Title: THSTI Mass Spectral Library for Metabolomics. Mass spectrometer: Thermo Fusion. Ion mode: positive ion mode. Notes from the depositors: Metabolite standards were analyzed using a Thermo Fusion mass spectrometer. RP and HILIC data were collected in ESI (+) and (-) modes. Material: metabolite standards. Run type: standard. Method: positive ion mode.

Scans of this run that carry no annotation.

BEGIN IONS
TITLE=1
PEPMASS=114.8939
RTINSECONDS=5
96.0804 217
79.0539 498
72.0807 999
69.0697 331
END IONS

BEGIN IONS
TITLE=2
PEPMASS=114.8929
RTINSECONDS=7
96.0807 539
79.0540 813
74.0964 271
74.0599 318
72.0807 999
69.0698 268
END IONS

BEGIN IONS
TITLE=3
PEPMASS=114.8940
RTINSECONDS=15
114.8924 232
96.0806 569
91.0574 251
79.0540 801
79.0289 250
72.0806 999
69.0697 675
50.9544 284
END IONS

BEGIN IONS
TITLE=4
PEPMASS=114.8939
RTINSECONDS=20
96.0806 636
79.0540 999
72.0805 882
69.0697 556
59.9739 344
END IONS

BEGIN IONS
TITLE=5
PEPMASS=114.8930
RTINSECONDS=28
96.0806 570
79.0539 999
73.9680 267
72.0806 907
69.0697 545
END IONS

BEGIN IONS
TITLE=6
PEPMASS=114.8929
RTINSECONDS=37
97.0644 586
96.0805 906
79.0540 999
72.0805 832
END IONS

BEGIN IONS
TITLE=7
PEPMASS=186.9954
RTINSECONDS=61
155.2010 56
150.1467 55
112.8953 114
104.9922 999
88.0213 67
66.0264 60
END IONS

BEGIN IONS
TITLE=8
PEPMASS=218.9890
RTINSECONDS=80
146.0597 999
136.9400 222
131.0597 32
128.0492 126
118.0647 30
74.0235 40
END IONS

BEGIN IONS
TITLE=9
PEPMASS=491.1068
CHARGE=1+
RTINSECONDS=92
384.3347 38
334.3676 34
307.0181 33
265.0340 999
249.0604 128
232.7926 31
218.1462 40
210.8825 35
187.9356 32
171.2040 33
164.8838 37
152.0336 33
112.8955 39
89.0269 39
67.0484 35
END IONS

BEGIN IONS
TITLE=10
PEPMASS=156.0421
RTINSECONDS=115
156.0417 999
130.0623 136
113.1069 43
76.0368 38
74.0962 121
END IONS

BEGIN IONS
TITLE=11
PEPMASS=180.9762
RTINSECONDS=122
158.0119 37
140.0679 999
140.0014 71
134.9961 66
134.9704 58
116.9857 212
114.0888 34
108.9549 215
98.9752 456
94.9395 31
74.0964 171
END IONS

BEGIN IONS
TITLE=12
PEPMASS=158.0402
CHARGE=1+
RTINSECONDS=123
158.0397 999
132.0605 164
130.0649 124
74.0962 106
END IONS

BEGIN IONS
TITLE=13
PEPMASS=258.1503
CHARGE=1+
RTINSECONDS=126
258.1505 61
207.9557 37
171.0724 41
164.8811 39
157.8425 39
141.0712 823
140.0679 999
84.8759 33
75.0998 70
74.0964 45
73.0508 35
67.9411 39
66.9070 37
59.9346 37
55.9461 45
53.8919 33
END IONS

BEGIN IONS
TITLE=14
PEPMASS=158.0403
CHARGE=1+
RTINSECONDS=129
158.0398 999
132.0608 124
130.0647 97
74.0962 109
END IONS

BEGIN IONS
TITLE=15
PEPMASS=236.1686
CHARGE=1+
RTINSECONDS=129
177.9795 74
131.8979 33
131.0125 32
119.0893 847
118.0860 999
86.0910 36
END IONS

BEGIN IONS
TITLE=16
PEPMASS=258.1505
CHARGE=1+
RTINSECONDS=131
258.1503 74
210.8058 38
198.1955 38
141.0711 824
140.0678 999
112.8953 49
97.0812 34
75.0996 78
74.0961 102
73.9335 33
59.9555 32
51.0097 42
END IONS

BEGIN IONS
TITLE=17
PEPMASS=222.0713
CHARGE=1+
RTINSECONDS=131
158.0119 109
140.0678 448
140.0017 145
134.9962 144
116.9857 486
98.9752 999
74.0962 51
END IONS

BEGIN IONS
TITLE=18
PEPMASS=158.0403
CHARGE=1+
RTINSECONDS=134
158.0398 999
132.0609 152
130.0651 65
98.8841 61
74.0963 121
65.0298 52
END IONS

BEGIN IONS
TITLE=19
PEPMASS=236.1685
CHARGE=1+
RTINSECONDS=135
177.9786 94
119.0893 879
118.0860 999
95.0708 37
90.0866 35
68.9323 35
END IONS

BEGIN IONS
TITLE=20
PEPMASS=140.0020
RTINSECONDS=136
114.0887 255
74.0964 999
END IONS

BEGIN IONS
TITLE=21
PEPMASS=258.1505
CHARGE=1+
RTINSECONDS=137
258.1491 77
141.0711 931
140.0679 999
139.9144 37
112.8954 45
109.1070 38
75.0996 60
74.0962 134
END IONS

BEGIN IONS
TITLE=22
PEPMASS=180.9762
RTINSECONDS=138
140.0679 999
134.9962 61
134.9706 86
116.9857 155
108.9549 191
98.9752 314
74.0964 146
END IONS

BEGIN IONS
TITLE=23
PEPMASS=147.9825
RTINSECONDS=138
147.9820 411
133.9660 46
119.9510 330
92.9402 999
END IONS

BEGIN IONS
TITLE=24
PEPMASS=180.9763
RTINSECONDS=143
140.0678 999
134.9961 65
134.9705 67
116.9857 214
114.0888 41
108.9549 166
98.9752 367
94.9391 33
74.0964 155
END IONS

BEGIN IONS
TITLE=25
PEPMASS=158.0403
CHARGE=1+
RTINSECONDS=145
158.0398 999
132.0605 132
86.0883 39
74.0963 112
70.0651 43
END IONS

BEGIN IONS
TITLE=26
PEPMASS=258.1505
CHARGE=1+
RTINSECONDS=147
258.1498 78
202.8675 32
141.0712 943
140.0679 999
106.8609 34
75.0997 50
74.0962 118
END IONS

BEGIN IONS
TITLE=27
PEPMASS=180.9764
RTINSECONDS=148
140.0679 999
140.0016 38
134.9962 61
134.9705 50
116.9857 216
114.0885 31
108.9550 113
98.9752 357
74.0964 152
END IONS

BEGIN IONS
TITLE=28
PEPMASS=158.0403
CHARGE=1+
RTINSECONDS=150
158.0398 999
132.0606 168
98.9661 66
90.0421 46
74.0962 120
END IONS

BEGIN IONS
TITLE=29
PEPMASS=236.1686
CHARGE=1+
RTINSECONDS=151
208.7987 40
207.0940 48
191.1974 40
152.9954 52
139.8900 50
119.0892 967
118.0860 999
105.9583 58
65.0210 47
61.0488 46
END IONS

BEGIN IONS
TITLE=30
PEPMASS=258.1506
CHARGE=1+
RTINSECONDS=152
249.0004 45
207.0524 46
162.9416 43
141.0711 867
140.0679 999
130.1458 53
75.0997 58
74.0962 93
71.8754 46
70.0940 46
END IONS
